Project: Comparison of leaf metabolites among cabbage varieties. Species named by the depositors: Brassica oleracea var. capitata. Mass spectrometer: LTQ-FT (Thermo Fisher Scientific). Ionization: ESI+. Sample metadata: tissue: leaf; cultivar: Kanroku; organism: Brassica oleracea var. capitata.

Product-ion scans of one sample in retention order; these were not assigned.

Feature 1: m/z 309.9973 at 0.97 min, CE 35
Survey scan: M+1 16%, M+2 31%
mz,intensity
177.067,5
202.128,9
204.019,19
208.100,5
209.118,6
244.054,28
245.078,7
246.064,59
247.114,8
268.005,56
281.074,4
281.977,100

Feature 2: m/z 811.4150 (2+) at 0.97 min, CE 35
mz,intensity
666.104,12
680.092,42
680.942,8
722.378,7
723.036,7
736.620,100
737.460,21
788.105,19
793.167,8
794.048,4
801.842,6
1065.499,6
1066.454,5
1164.552,16
1165.522,12
1221.586,7

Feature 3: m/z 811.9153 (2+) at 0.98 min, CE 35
mz,intensity
666.422,17
680.003,22
680.611,47
681.379,5
722.808,11
723.534,6
728.296,6
736.797,100
737.537,45
788.590,29
793.628,11
802.536,6
1065.578,4
1066.487,8
1164.653,9
1165.568,18
1166.506,7
1222.552,8

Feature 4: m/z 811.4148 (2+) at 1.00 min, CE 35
mz,intensity
665.838,9
666.530,14
680.110,69
680.951,14
722.668,17
727.875,9
736.361,71
737.006,100
787.830,10
788.530,20
793.248,10
794.045,7
801.726,7
1065.527,12
1066.539,6
1164.574,26
1165.573,16
1221.613,11

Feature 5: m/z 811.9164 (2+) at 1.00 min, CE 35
mz,intensity
666.154,12
667.065,12
680.203,56
680.991,48
723.046,22
728.576,15
736.717,59
737.344,100
737.982,29
788.735,38
789.514,8
794.593,14
1065.726,8
1067.553,8
1164.384,8
1165.559,19
1166.551,19
1223.589,9

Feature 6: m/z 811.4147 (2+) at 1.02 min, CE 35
mz,intensity
666.107,10
679.864,25
680.529,32
722.747,11
736.640,100
737.489,19
788.214,19
793.184,7
794.052,5
801.732,4
1065.451,6
1164.546,14
1165.546,12
1166.629,4
1221.590,6

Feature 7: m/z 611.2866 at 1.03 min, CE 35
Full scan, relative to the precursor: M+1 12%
mz,intensity
195.135,13
196.166,6
236.210,6
365.244,6
366.197,12
367.289,5
368.397,6
369.227,7
397.243,39
398.245,84
399.235,25
436.158,7
437.223,12
448.232,37
449.230,100
450.173,28
578.238,31
579.375,11

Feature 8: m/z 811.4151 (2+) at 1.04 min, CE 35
mz,intensity
666.092,12
679.815,27
680.500,34
722.389,6
723.104,6
727.750,5
736.605,100
737.551,22
788.120,16
793.560,8
801.711,5
994.481,4
1065.466,8
1164.568,14
1165.560,13
1166.578,4
1221.561,6
1222.626,5

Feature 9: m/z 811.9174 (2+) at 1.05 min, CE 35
mz,intensity
666.227,9
666.938,5
680.196,26
680.970,20
723.108,11
728.658,4
737.019,100
737.890,11
788.320,9
789.068,8
793.757,7
802.211,6
1065.554,4
1066.516,5
1164.545,6
1165.584,14
1166.542,6
1222.607,6

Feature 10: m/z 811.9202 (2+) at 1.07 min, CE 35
mz,intensity
666.225,13
667.024,12
680.251,53
681.024,32
722.858,14
723.698,10
728.633,9
736.798,100
737.454,64
738.101,21
788.608,30
793.758,11
794.484,9
802.292,10
1164.545,11
1165.601,23
1166.684,13
1222.593,10

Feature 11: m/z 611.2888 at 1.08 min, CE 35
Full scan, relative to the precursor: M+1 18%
mz,intensity
195.112,15
196.109,5
236.273,6
365.252,5
366.222,11
368.213,5
369.232,10
397.269,44
398.270,96
399.236,17
436.247,6
437.201,13
448.236,46
449.239,100
450.209,22
578.217,31
579.287,8
593.304,5

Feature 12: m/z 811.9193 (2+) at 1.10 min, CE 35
mz,intensity
666.257,9
680.244,40
680.992,16
723.060,14
728.111,6
736.946,100
737.888,8
788.565,21
793.952,8
802.335,7
1066.440,6
1164.514,7
1165.549,13
1166.543,5
1222.589,7

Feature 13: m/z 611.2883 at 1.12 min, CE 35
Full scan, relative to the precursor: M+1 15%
mz,intensity
195.094,15
196.193,6
236.153,7
365.271,5
366.187,9
368.189,5
369.256,8
397.261,39
398.244,84
399.244,17
436.158,6
437.198,14
448.236,38
449.199,100
450.252,25
578.231,30
579.261,9
593.172,4

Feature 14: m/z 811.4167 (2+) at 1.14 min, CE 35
mz,intensity
666.126,13
680.106,44
680.981,8
722.610,11
736.616,100
737.523,15
787.788,7
788.545,16
793.198,8
794.162,5
1065.493,6
1066.439,5
1164.504,14
1165.566,12
1221.579,6
1222.606,4

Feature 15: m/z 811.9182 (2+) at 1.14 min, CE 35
mz,intensity
666.310,15
680.205,56
681.007,38
722.734,13
723.538,10
736.162,12
736.779,93
737.519,100
788.572,31
789.523,8
794.068,17
802.400,11
1066.496,8
1164.529,12
1165.577,22
1166.660,7
1221.834,7
1222.619,8

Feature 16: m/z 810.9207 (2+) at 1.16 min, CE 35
mz,intensity
665.809,7
666.445,6
679.831,25
680.458,27
722.697,13
727.656,5
736.626,100
787.836,12
788.549,8
793.586,7
1065.487,7
1164.504,18
1165.549,9
1221.580,7
1222.591,4

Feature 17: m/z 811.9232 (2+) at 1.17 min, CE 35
mz,intensity
666.298,8
666.975,10
680.469,77
681.460,9
723.070,24
728.140,8
736.766,100
737.470,88
788.645,24
793.742,9
794.561,7
802.189,11
1066.543,11
1067.546,9
1164.504,10
1165.522,23
1166.496,14
1222.605,8

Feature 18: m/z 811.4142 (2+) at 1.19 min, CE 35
mz,intensity
666.166,13
679.849,16
680.483,48
722.385,6
723.060,11
728.305,4
736.662,100
737.502,25
788.502,25
793.113,7
794.095,4
801.861,6
1065.510,5
1066.554,7
1164.575,13
1165.571,13
1221.534,5
1222.606,6

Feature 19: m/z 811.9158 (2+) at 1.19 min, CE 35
mz,intensity
666.304,13
679.828,9
680.514,59
681.531,5
722.851,11
723.612,6
736.785,100
737.505,43
788.370,17
789.028,13
793.645,11
802.244,7
1065.423,5
1066.479,8
1164.547,9
1165.552,19
1166.582,7
1222.531,8

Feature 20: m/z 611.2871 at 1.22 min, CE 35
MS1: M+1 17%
mz,intensity
195.147,13
196.152,9
236.199,7
366.220,12
368.269,8
369.229,9
370.325,6
397.257,34
398.292,78
399.271,49
436.124,6
437.148,13
438.186,6
448.227,36
449.210,100
450.218,56
578.326,20
579.300,20

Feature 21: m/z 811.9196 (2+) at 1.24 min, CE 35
mz,intensity
666.250,13
667.012,6
680.229,46
680.998,29
723.055,13
728.576,6
736.799,100
737.502,52
788.621,21
789.456,5
794.048,10
802.211,7
1066.550,9
1164.581,7
1165.566,20
1166.579,10
1222.623,6

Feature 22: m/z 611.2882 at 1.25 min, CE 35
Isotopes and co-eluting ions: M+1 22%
mz,intensity
195.115,14
196.168,7
236.196,6
365.233,6
366.195,11
368.220,6
369.215,11
397.316,38
398.266,88
399.268,18
436.127,8
437.181,13
448.157,45
449.171,100
450.187,28
578.295,30
579.365,11
593.284,5

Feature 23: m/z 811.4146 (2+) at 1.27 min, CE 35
mz,intensity
666.102,12
679.912,31
680.531,24
722.399,6
723.043,7
736.565,100
737.461,17
788.129,21
793.289,6
801.766,6
1065.487,5
1164.567,17
1165.594,9
1166.580,5
1221.618,6
1222.626,4

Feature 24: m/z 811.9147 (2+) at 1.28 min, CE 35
mz,intensity
666.633,10
680.260,45
681.045,18
722.795,11
723.566,7
728.339,6
736.792,100
737.535,43
788.572,22
794.083,10
802.296,8
1066.484,8
1164.559,7
1165.552,16
1166.588,8
1222.617,7

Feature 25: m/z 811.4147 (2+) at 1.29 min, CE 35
mz,intensity
666.274,10
679.883,11
680.538,44
722.965,17
736.706,100
737.488,31
788.198,18
789.063,7
793.660,10
1065.442,6
1066.464,7
1164.544,12
1165.593,18
1221.609,5
1222.572,7

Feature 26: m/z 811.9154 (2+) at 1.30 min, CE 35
mz,intensity
666.341,11
667.085,4
680.270,44
681.023,17
722.850,10
723.548,6
728.103,6
736.846,100
737.561,34
788.521,23
793.645,9
794.412,5
802.234,7
1066.476,7
1164.493,6
1165.575,18
1166.616,5
1222.626,7

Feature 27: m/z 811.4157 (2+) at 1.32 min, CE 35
mz,intensity
665.778,5
666.534,7
679.783,25
680.514,31
722.654,11
728.077,4
736.610,100
737.527,16
787.897,11
788.550,12
793.628,8
801.713,5
1065.432,7
1066.482,5
1164.526,16
1165.543,10
1221.597,7

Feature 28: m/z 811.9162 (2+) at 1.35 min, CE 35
mz,intensity
666.612,13
680.263,47
681.043,23
722.870,13
723.568,6
728.089,8
736.802,100
737.519,49
788.382,20
789.043,13
793.690,13
802.242,7
1065.607,6
1066.494,7
1164.716,11
1165.642,17
1166.611,8
1222.558,7

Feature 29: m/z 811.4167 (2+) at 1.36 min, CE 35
mz,intensity
666.128,11
680.124,52
681.076,7
722.623,12
727.770,4
736.597,100
737.470,19
788.084,17
788.934,4
793.496,6
801.739,6
994.460,4
1065.509,7
1066.468,4
1164.542,16
1165.552,11
1221.563,7
1222.587,5

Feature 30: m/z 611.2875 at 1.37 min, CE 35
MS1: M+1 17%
mz,intensity
195.228,10
196.232,11
236.191,9
237.243,7
366.220,10
367.200,9
369.212,12
397.262,38
398.239,81
399.260,74
436.187,7
437.217,14
438.178,9
448.270,34
449.241,92
450.194,100
578.558,12
579.325,32
